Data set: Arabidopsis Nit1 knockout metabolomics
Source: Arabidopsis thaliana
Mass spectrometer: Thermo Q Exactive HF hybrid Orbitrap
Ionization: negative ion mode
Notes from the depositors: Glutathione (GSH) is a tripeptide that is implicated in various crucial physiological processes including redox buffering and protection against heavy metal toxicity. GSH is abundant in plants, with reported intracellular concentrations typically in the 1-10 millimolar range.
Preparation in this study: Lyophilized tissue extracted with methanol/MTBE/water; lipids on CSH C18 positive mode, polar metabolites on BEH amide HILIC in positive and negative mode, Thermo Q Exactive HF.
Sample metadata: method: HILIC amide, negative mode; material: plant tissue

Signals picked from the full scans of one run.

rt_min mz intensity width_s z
7.41 353.073 7.8e5 9 -
7.41 367.106 7.2e5 12 1
7.41 111.008 6.9e5 13 -
7.41 179.046 5.8e5 7 -
7.41 144.037 5.8e5 10 1
7.41 403.125 5.4e5 2 -
7.41 323.080 5.3e5 3 -
7.41 223.025 5.3e5 4 -
7.41 553.142 5.2e5 3 1
7.41 60.513 4.9e5 11 -
7.41 213.088 4.8e5 2 -
7.41 147.065 4.6e5 17 -
7.41 179.048 4.0e5 6 -
7.41 264.073 3.8e5 13 -
7.41 368.120 3.6e5 11 -
7.41 165.040 3.6e5 10 -
7.41 218.049 3.4e5 2 -
7.41 102.027 3.4e5 8 -
7.41 354.141 2.9e5 4 -
7.41 208.061 2.9e5 2 -
7.41 388.125 2.9e5 3 -
7.41 115.039 2.7e5 12 -
7.42 128.958 2.5e6 2 -
7.42 203.056 1.9e6 2 1
7.42 129.018 1.7e6 5 -
7.42 370.064 1.0e6 4 1
7.42 179.013 5.8e5 3 -
7.42 296.135 4.7e5 3 -
7.42 89.008 4.0e5 4 -
7.43 356.121 3.5e5 3 -
7.43 116.071 3.2e5 3 -
7.45 149.045 4.1e6 13 1
7.45 142.998 3.8e6 11 -
7.45 193.053 2.5e6 7 1
7.45 85.028 1.8e6 6 -
7.45 146.965 9.6e5 14 -
7.45 383.066 8.2e5 9 1
7.45 202.072 7.5e5 9 -
7.45 120.037 4.9e5 10 -
7.45 337.151 4.5e5 4 -
7.45 63.991 3.8e5 12 -
7.45 97.028 3.3e5 11 -
7.45 144.923 3.0e5 7 -
7.45 237.044 2.8e5 4 -
7.45 340.125 3.8e6 2 1
7.45 112.985 3.6e6 14 -
7.45 99.008 1.8e6 5 -
7.45 91.002 1.7e6 2 -
7.45 373.118 1.6e6 7 -
7.45 163.024 1.3e6 16 -
7.45 100.932 9.1e5 7 -
7.45 401.076 4.2e5 7 -
7.45 134.053 4.2e5 18 -
7.46 107.034 3.2e5 5 -
7.47 237.025 2.9e5 11 -
7.47 131.034 4.3e6 4 -
7.47 160.007 4.0e5 3 -
7.48 142.998 3.2e6 6 1
7.48 313.114 2.5e6 15 1
7.48 147.065 3.6e5 4 -
7.49 91.002 1.8e6 9 -
7.49 341.109 7.2e5 3 1
7.49 129.975 6.8e5 10 -
7.50 358.100 9.3e5 4 -
7.51 330.104 4.9e5 5 -
7.51 208.986 2.8e5 4 -
7.52 226.996 4.2e6 3 1
7.52 236.005 2.4e6 3 1
7.52 191.019 1.8e6 15 1
7.52 299.078 1.7e6 3 1
7.52 303.036 1.3e6 3 1
7.52 283.079 1.1e6 5 -
7.52 207.029 8.9e5 2 -
7.52 501.162 8.9e5 2 -
7.52 223.025 7.6e5 2 -
7.52 518.045 7.1e5 3 1
7.52 534.019 6.3e5 3 -
7.52 362.073 6.2e5 2 -
7.52 88.987 4.8e5 2 -
7.52 513.210 4.5e5 3 1
7.52 231.932 4.2e5 2 -
7.52 241.047 3.7e5 1 -
7.52 103.003 3.6e5 2 -
7.52 339.073 3.3e5 2 -
7.52 137.023 3.2e5 3 -
7.52 159.065 3.1e5 2 -
7.52 116.927 3.0e5 4 -
7.52 144.077 3.0e5 3 -
7.52 197.009 3.0e5 2 -
7.52 387.094 2.9e5 2 -
7.52 511.184 2.8e5 3 -
7.53 145.013 8.7e5 8 1
7.53 175.061 4.0e5 3 -
7.54 272.063 1.9e6 3 1
7.54 146.965 1.5e6 4 -
7.54 208.028 4.9e5 2 1
7.54 363.116 3.5e5 2 -
7.54 117.018 3.1e5 13 -
7.54 160.061 1.3e6 4 1
7.54 172.061 8.0e5 5 1
7.54 352.125 7.3e5 5 -
7.54 359.099 5.5e5 2 1
7.54 245.044 4.5e5 3 -
7.54 539.163 4.4e5 2 -
7.54 297.041 2.9e5 3 -
7.56 133.050 3.6e6 3 -
7.56 341.073 6.1e5 2 -
7.56 175.065 3.4e5 3 -
7.56 260.003 3.0e5 2 -
7.56 234.023 6.7e5 2 -
7.56 112.987 6.4e5 3 -
7.56 174.016 5.9e5 2 -
7.57 115.003 2.4e6 3 1
7.57 131.034 1.8e6 3 -
7.57 99.008 1.2e6 5 -
7.57 106.980 4.2e5 2 -
7.59 248.961 1.8e6 3 -
7.59 180.972 1.4e6 3 -
7.59 316.948 1.0e6 4 -
7.59 384.936 4.4e5 4 -
7.59 452.924 3.2e5 3 -
7.59 505.033 2.8e5 4 -
7.60 196.022 6.2e5 4 -
7.60 184.058 4.6e5 3 -
7.60 231.048 4.0e5 4 -
7.60 384.080 3.2e5 3 -
7.60 572.017 3.2e5 4 -
7.60 338.074 2.7e5 3 -
7.61 296.135 9.7e5 3 -
7.61 125.023 5.5e5 5 -
7.61 182.043 2.7e5 3 -
7.62 217.033 3.0e6 3 -
7.62 131.034 2.7e6 5 1
7.62 343.125 2.5e6 5 1
7.62 297.119 1.6e6 6 -
7.62 504.029 1.5e6 5 -
7.62 181.071 1.5e6 4 -
7.62 85.028 1.3e6 8 1
7.62 278.032 1.0e6 4 -
7.62 243.012 1.0e6 5 -
7.62 95.013 7.2e5 6 -
7.62 341.109 4.6e5 4 -
7.62 222.983 4.1e5 4 -
7.62 201.001 4.0e5 7 -
7.62 83.013 3.8e5 5 -
7.62 223.028 3.8e5 4 -
7.62 61.987 2.9e6 1 -
7.62 309.113 1.6e6 7 1
7.62 116.071 1.1e6 7 -
7.62 294.120 6.8e5 2 -
7.62 114.055 6.0e5 6 -
7.62 326.110 5.8e5 3 -
7.63 182.990 1.5e6 5 -
7.63 134.017 1.3e6 2 -
7.63 321.081 3.7e5 2 -
7.64 308.099 3.9e6 3 1
7.64 285.083 2.4e6 2 -
7.64 195.033 1.6e6 4 -
7.64 106.980 1.4e6 5 -
7.64 146.045 1.1e6 3 -
7.64 447.172 7.4e5 3 -
7.64 177.076 7.2e5 3 -
7.64 313.130 6.2e5 3 -
7.64 73.028 4.9e5 4 -
7.64 390.054 4.8e5 5 -
7.64 126.019 3.2e5 5 -
7.64 132.029 3.2e5 3 -
7.64 401.112 3.0e5 4 -
7.64 204.087 2.9e5 5 -
7.64 250.979 2.9e5 5 -
7.64 297.047 2.7e5 3 -
7.64 325.078 4.3e6 3 1
7.64 221.049 4.2e6 4 1
7.64 238.036 3.3e6 3 1
7.64 145.013 3.2e6 3 -
7.64 122.024 3.0e6 2 -
7.64 422.026 2.5e6 4 1
7.64 129.018 2.2e6 5 -
7.64 168.033 1.9e6 4 -
7.64 172.097 1.7e6 5 -
7.64 193.035 1.4e6 3 -
7.64 167.020 1.4e6 3 -
7.64 341.073 1.1e6 2 -
7.64 142.050 1.1e6 3 -
7.64 173.045 1.1e6 5 -
7.64 189.076 9.2e5 3 -
7.64 193.071 8.6e5 4 -
7.64 216.051 8.2e5 3 -
7.64 361.067 8.0e5 2 2
7.64 174.016 8.0e5 4 -
7.64 144.029 7.4e5 4 -
7.64 304.068 7.3e5 5 -
7.64 234.023 7.1e5 3 -
7.64 357.083 6.6e5 3 -
7.64 120.995 5.2e5 4 -
7.64 339.094 5.2e5 1 -
7.64 303.036 5.0e5 4 -
7.64 194.049 4.0e5 3 -
7.64 165.040 4.0e5 6 -
7.64 144.066 3.9e5 3 -
